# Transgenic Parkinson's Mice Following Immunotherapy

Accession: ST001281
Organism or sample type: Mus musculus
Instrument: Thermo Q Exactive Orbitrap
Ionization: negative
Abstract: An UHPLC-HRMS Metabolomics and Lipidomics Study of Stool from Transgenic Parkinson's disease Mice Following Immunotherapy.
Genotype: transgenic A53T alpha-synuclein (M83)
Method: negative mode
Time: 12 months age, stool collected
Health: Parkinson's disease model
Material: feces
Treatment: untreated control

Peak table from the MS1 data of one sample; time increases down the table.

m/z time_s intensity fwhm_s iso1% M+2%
521.022 687 1.7e4 8 - -
249.013 688 1.5e4 4 - -
919.730 688 2.0e4 12 48 -
1602.695 689 1.3e4 125 - -
986.716 689 1.3e4 8 - -
810.646 693 2.2e4 12 50 -
249.002 694 3.7e4 19 - -
385.012 694 2.3e4 8 - -
248.923 694 3.2e4 5 - -
384.865 694 2.1e4 2 - -
227.012 695 1.4e4 6 - -
384.859 696 2.4e4 5 - -
226.943 696 1.5e4 4 - -
248.994 699 1.5e4 4 - -
712.840 701 1.6e4 144 - -
1188.754 702 1.4e4 166 - -
248.974 703 5.7e4 3 - -
908.779 703 1.3e4 87 - -
248.936 704 1.6e4 11 - -
384.888 704 1.3e4 9 - -
248.974 707 6.0e4 8 - -
227.015 707 1.7e4 8 - -
248.994 708 1.9e4 5 - -
248.986 708 1.4e4 2 - -
384.984 708 1.3e4 2 - -
248.907 710 1.5e4 3 - -
226.969 711 2.4e4 256 - -
248.919 711 2.9e4 1 - -
384.858 711 2.4e4 8 - -
227.011 711 1.5e4 3 - -
390.892 714 1.5e4 230 - -
248.922 715 3.2e4 5 - -
248.994 715 2.6e4 8 - -
520.800 715 2.3e4 3 - -
385.000 715 2.1e4 8 - -
521.011 715 1.4e4 7 - -
226.948 715 1.4e4 4 - -
576.865 715 1.3e4 70 - -
384.854 715 2.3e4 12 - -
226.942 715 1.4e4 17 - -
520.781 716 1.7e4 6 - -
227.013 716 1.5e4 4 - -
248.990 717 1.5e4 5 - -
520.975 718 1.6e4 40 - -
794.651 718 2.1e4 10 56 -
248.974 719 6.3e4 18 - -
385.019 719 2.5e4 15 - -
248.909 721 1.6e4 4 - -
248.932 721 1.3e4 7 - -
227.016 721 1.4e4 4 - -
248.928 724 2.5e4 4 - -
520.975 724 1.6e4 36 - -
376.069 725 1.7e4 59 - -
384.866 728 1.3e4 4 - -
824.661 730 3.4e4 12 - -
300.068 731 1.3e4 19 - -
249.001 731 4.0e4 8 - -
825.665 731 2.0e4 11 - -
227.014 731 1.8e4 13 - -
248.936 734 1.4e4 9 - -
248.932 736 1.4e4 11 - -
248.923 736 2.3e4 7 - -
791.051 738 1.5e4 121 - -
773.041 739 1.9e4 146 - -
248.974 742 5.5e4 12 - -
764.640 744 2.8e4 10 50 -
941.723 744 1.3e4 10 - -
249.005 745 1.9e4 4 - -
521.041 745 1.3e4 6 - -
248.996 749 3.2e4 8 - -
385.005 749 2.3e4 10 - -
248.928 749 1.5e4 9 - -
227.012 749 1.3e4 9 - -
248.982 750 2.1e4 36 - -
520.784 750 1.8e4 17 - -
740.679 750 1.4e4 10 - -
520.802 751 1.3e4 6 - -
730.819 751 1.5e4 231 - -
808.667 752 5.8e4 11 48 -
648.854 754 1.3e4 82 - -
248.932 755 1.3e4 10 - -
385.007 756 2.3e4 12 - -
765.016 756 1.3e4 144 - -
248.986 757 1.6e4 23 - -
520.847 757 1.3e4 33 - -
226.994 757 1.3e4 38 - -
248.924 758 2.5e4 11 - -
384.866 758 1.8e4 10 - -
249.014 759 1.6e4 9 - -
504.886 759 1.3e4 20 - -
248.995 759 2.1e4 8 - -
249.001 760 3.3e4 8 - -
385.013 760 2.3e4 4 - -
521.035 760 1.8e4 3 - -
227.015 760 1.5e4 9 - -
226.967 760 3.4e4 381 - -
248.936 761 1.3e4 9 - -
249.005 762 2.2e4 10 - -
521.047 762 1.5e4 3 - -
248.919 762 3.7e4 14 - -
520.787 762 2.1e4 4 - -
385.022 762 1.6e4 3 - -
226.943 762 1.5e4 11 - -
384.976 763 1.4e4 58 - -
638.041 763 1.6e4 152 - -
385.016 764 1.8e4 6 - -
520.800 764 1.8e4 8 - -
248.928 765 1.5e4 6 - -
521.036 765 1.5e4 3 - -
384.999 765 1.3e4 6 - -
401.123 766 1.6e4 64 - -
300.068 766 1.5e4 23 - -
447.144 766 1.3e4 37 - -
248.974 767 5.4e4 7 - -
742.080 767 1.3e4 155 - -
988.777 769 2.3e4 11 - -
248.924 769 1.6e4 3 - -
355.159 770 1.7e4 110 - -
384.895 770 1.3e4 13 - -
989.779 771 1.7e4 8 - -
249.001 772 2.7e4 5 - -
385.013 772 1.9e4 5 - -
383.191 772 1.4e4 87 - -
778.656 773 1.6e4 11 - -
789.053 774 1.7e4 173 - -
356.106 775 3.3e4 2 - -
248.927 775 1.7e4 13 - -
647.120 776 1.6e4 139 - -
719.134 777 3.7e4 157 - -
249.001 778 2.0e4 5 - -
385.011 778 1.4e4 4 - -
248.974 778 5.5e4 13 - -
822.682 779 2.0e4 11 - -
787.056 781 1.6e4 157 - -
790.656 781 1.6e4 10 - -
700.033 782 1.8e4 175 - -
740.083 783 1.5e4 143 - -
248.997 784 1.9e4 5 - -
385.005 784 1.4e4 5 - -
356.106 784 3.2e4 2 - -
703.025 784 1.6e4 163 - -
249.004 785 1.5e4 4 - -
637.037 785 6.0e4 184 - -
699.189 785 1.3e4 122 - -
670.998 785 3.5e4 197 - -
708.118 786 1.7e4 135 - -
777.035 787 1.7e4 139 - -
912.792 787 1.3e4 20 - -
249.001 788 1.9e4 7 - -
385.013 788 1.3e4 7 - -
771.106 788 1.3e4 89 - -
633.104 789 2.5e4 151 - -
639.035 790 3.4e4 157 - -
730.062 790 1.7e4 154 - -
852.693 790 1.7e4 9 - -
416.873 790 1.3e4 33 - -
726.068 790 2.0e4 157 - -
892.725 790 1.9e4 10 56 -
248.994 791 1.7e4 4 - -
520.799 791 1.5e4 6 - -
623.181 791 1.3e4 99 - -
678.550 791 4.3e4 110 - -
603.076 791 3.8e4 140 - -
694.103 791 2.8e4 152 - -
696.100 791 1.7e4 129 - -
658.145 792 2.0e4 135 - -
669.063 792 1.8e4 148 - -
714.049 792 1.4e4 112 - -
646.127 793 1.3e4 81 - -
671.157 794 4.0e4 151 - -
356.106 794 1.4e4 2 - -
248.974 794 4.8e4 7 - -
666.072 795 2.6e4 135 - -
632.110 795 1.6e4 156 - -
447.257 795 1.4e4 167 - -
687.170 796 1.9e4 131 - -
456.220 796 3.5e4 146 - -
661.135 796 2.4e4 123 - -
685.173 796 2.4e4 135 - -
969.754 796 1.5e4 9 - -
706.121 797 1.9e4 99 - -
745.010 797 1.4e4 207 - -
673.155 797 3.2e4 144 - -
831.566 797 3.0e4 23 - -
672.995 798 2.5e4 148 - -
720.137 798 1.4e4 87 - -
988.795 798 1.3e4 37 - -
631.107 798 5.5e4 168 - -
659.138 798 5.2e4 150 32 -
644.129 798 1.9e4 128 - -
697.094 798 1.7e4 136 - -
757.027 798 1.4e4 256 - -
912.792 798 1.3e4 97 - -
721.131 799 3.7e4 138 - -
735.147 799 1.9e4 143 - -
995.772 799 1.4e4 6 - -
692.106 800 3.0e4 150 - -
724.684 800 2.2e4 10 47 -
635.412 800 1.4e4 100 - -
645.123 800 4.2e4 152 - -
